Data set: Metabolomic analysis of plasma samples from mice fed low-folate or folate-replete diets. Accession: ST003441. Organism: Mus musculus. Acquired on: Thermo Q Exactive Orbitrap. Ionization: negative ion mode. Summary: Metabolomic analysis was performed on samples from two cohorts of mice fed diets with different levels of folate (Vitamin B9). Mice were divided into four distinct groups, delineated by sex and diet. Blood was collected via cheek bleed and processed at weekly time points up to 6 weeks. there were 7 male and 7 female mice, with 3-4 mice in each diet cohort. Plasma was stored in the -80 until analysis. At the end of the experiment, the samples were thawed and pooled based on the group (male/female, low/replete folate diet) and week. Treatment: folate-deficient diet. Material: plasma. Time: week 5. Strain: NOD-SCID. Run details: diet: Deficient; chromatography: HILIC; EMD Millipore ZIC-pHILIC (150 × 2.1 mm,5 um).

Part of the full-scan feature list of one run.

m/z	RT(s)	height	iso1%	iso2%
173.009	611	3.3e5	8	-
172.958	615	4.1e6	-	-
94.981	616	4.4e6	-	-
154.948	616	2.0e6	-	-
232.925	616	1.2e6	-	-
173.958	616	4.4e5	-	-
292.892	616	3.7e5	-	-
274.105	618	1.5e6	10	1
76.970	618	5.4e5	-	-
172.958	620	4.0e6	-	-
94.981	623	4.8e6	-	-
117.020	625	4.5e6	4	1
166.055	625	1.6e6	-	-
147.030	627	3.0e6	6	1
129.020	627	1.5e6	-	-
191.020	633	2.0e6	7	-
129.020	633	1.7e6	6	-
209.031	633	3.8e5	7	-
87.009	634	8.4e5	4	-
298.024	634	3.7e5	11	-
101.025	635	2.4e6	-	-
239.017	637	7.7e5	7	10
145.015	642	1.2e7	5	1
101.025	642	5.5e6	4	1
94.981	642	4.5e6	-	-
150.031	642	3.7e5	-	-
96.970	648	2.3e6	-	-
229.012	648	5.7e5	6	-
76.970	648	5.0e5	-	-
312.892	649	9.5e5	-	-
330.902	649	3.7e5	17	7
193.036	649	3.4e5	7	-
139.007	650	3.3e5	-	-
254.914	653	1.9e6	-	-
236.903	653	1.2e6	-	-
314.881	653	1.1e6	-	-
259.023	653	3.3e5	-	-
194.947	654	1.9e6	-	-
176.936	654	1.6e6	-	-
78.959	654	1.1e6	-	-
334.880	654	7.0e5	-	-
314.906	655	4.4e5	-	-
96.970	656	5.4e6	-	-
216.929	656	6.8e5	-	-
179.056	656	3.5e5	8	-
134.018	660	1.6e6	-	-
133.014	661	3.7e7	4	1
115.004	661	3.4e6	4	1
275.022	661	4.2e5	-	-
89.025	663	9.6e5	-	-
314.966	666	8.8e5	10	6
236.988	667	8.6e5	-	-
174.947	670	1.9e6	-	-
252.925	672	1.2e6	-	-
312.892	672	1.0e6	-	-
234.914	673	1.6e6	-	-
885.556	673	4.5e5	-	-
330.902	673	4.2e5	18	-
135.030	675	2.1e6	-	-
166.055	678	1.1e6	-	-
172.958	678	9.4e5	-	-
135.030	680	3.6e6	5	-
207.015	681	5.9e5	7	-
172.958	689	1.2e6	-	-
259.023	689	7.7e5	7	-
425.082	693	2.5e6	15	8
428.085	693	3.8e5	-	-
94.981	694	4.0e6	-	-
184.986	697	6.1e5	-	-
172.958	698	1.4e6	-	-
275.089	698	3.5e5	13	-
368.060	699	4.9e5	14	10
274.141	701	5.1e5	13	-
166.055	703	1.2e6	-	-
149.009	703	1.0e6	-	-
154.948	705	8.3e5	-	-
237.125	706	3.3e5	-	-
149.009	708	3.3e6	5	1
172.958	711	1.6e6	-	-
166.055	711	1.3e6	-	-
166.055	714	1.2e6	-	-
154.948	716	8.7e5	-	-
230.997	717	5.4e6	8	5
94.981	718	3.9e6	-	-
199.970	719	5.2e6	3	10
203.977	719	7.4e5	-	-
94.981	720	4.0e6	-	-
166.055	720	1.3e6	-	-
611.148	723	8.8e5	26	10
154.948	726	8.2e5	-	-
172.958	730	1.9e6	-	-
154.948	730	9.2e5	-	-
232.925	730	4.8e5	-	-
88.988	730	3.5e5	-	-
96.960	734	2.3e6	-	-
351.058	735	1.8e6	13	3
118.942	735	7.1e5	-	-
348.904	736	3.3e5	14	15
252.915	737	1.6e6	-	-
96.960	739	2.7e7	0	4
174.938	739	1.9e6	-	-
194.928	741	2.0e7	0	9
336.859	741	8.4e5	-	-
123.902	741	6.2e5	-	-
236.884	741	3.5e5	-	-
195.927	741	3.3e5	-	-
216.910	742	3.4e6	-	-
314.865	742	5.0e5	15	26
96.960	743	2.7e7	0	4
85.030	743	4.3e5	7	-
173.009	746	2.7e6	7	2
294.994	746	2.4e6	6	3
129.020	746	1.6e6	5	-
293.997	746	6.4e5	-	-
372.972	748	2.7e6	13	6
371.975	748	6.8e5	-	-
87.009	749	4.8e5	-	-
212.989	749	4.0e5	-	-
450.949	749	3.6e5	16	-
191.020	750	5.5e7	7	1
111.009	750	4.4e6	5	1
254.982	750	2.0e6	6	5
175.025	755	8.8e5	7	-
131.083	759	5.9e5	6	-
172.958	763	2.0e6	-	-
154.948	763	9.9e5	-	-
154.948	768	1.1e6	-	-
94.981	775	3.7e6	-	-
232.925	777	6.6e5	-	-
172.958	778	2.6e6	-	-
166.055	778	1.3e6	-	-
154.948	778	1.3e6	-	-
94.981	811	3.2e6	-	-
91.022	811	4.5e5	-	-
145.099	816	2.1e6	7	-
313.186	822	3.9e5	13	-
172.958	827	9.7e5	-	-
94.981	838	3.3e6	-	-
293.176	838	3.3e5	-	-
154.948	839	6.2e5	-	-
172.958	840	1.2e6	-	-
94.981	844	3.4e6	-	-
76.970	845	3.9e5	-	-
178.060	848	4.2e5	7	-
173.105	849	6.1e6	7	-
131.083	849	1.9e6	5	-
195.087	849	7.3e5	7	-
94.981	850	3.3e6	-	-
183.113	850	8.0e5	-	-
369.199	850	5.8e5	12	-
94.981	857	3.3e6	-	-
154.948	871	6.7e5	-	-
172.958	872	1.4e6	-	-
172.958	879	1.6e6	-	-
172.958	885	1.7e6	-	-
94.981	895	3.2e6	-	-
172.958	896	1.8e6	-	-
154.948	897	8.9e5	-	-
172.958	907	2.0e6	-	-
154.948	908	9.6e5	-	-
94.981	910	3.2e6	-	-
166.055	912	1.3e6	-	-
94.981	917	3.3e6	-	-
112.937	917	7.3e5	-	-
172.958	929	2.4e6	-	-
154.948	929	1.1e6	-	-
94.981	939	3.3e6	-	-
172.958	940	2.4e6	-	-
154.948	941	1.2e6	-	-
238.892	948	7.8e5	-	-
94.981	951	3.2e6	-	-
172.958	951	2.6e6	-	-
172.958	959	2.7e6	-	-
166.055	959	1.3e6	-	-
194.906	959	3.9e5	-	-
94.981	962	3.3e6	-	-
172.958	967	3.0e6	-	-
94.981	970	3.2e6	-	-
154.948	978	1.5e6	-	-
232.925	987	7.7e5	-	-
94.981	993	3.3e6	-	-
172.958	996	2.9e6	-	-
154.948	1001	1.5e6	-	-
94.981	1002	3.3e6	-	-
172.958	1002	3.0e6	-	-
94.981	1015	3.3e6	-	-
172.958	1016	2.8e6	-	-
172.958	1021	2.9e6	-	-
94.981	1023	3.2e6	-	-
154.948	1025	1.4e6	-	-
172.958	1026	2.9e6	-	-
94.981	1037	3.3e6	-	-
94.981	1043	3.3e6	-	-
94.981	1048	3.1e6	-	-
94.981	1055	3.2e6	-	-
162.960	1061	1.0e6	-	-
94.981	1066	3.2e6	-	-
123.902	1066	3.6e5	-	-
844.728	1072	3.8e5	-	-
738.760	1074	5.6e5	-	-
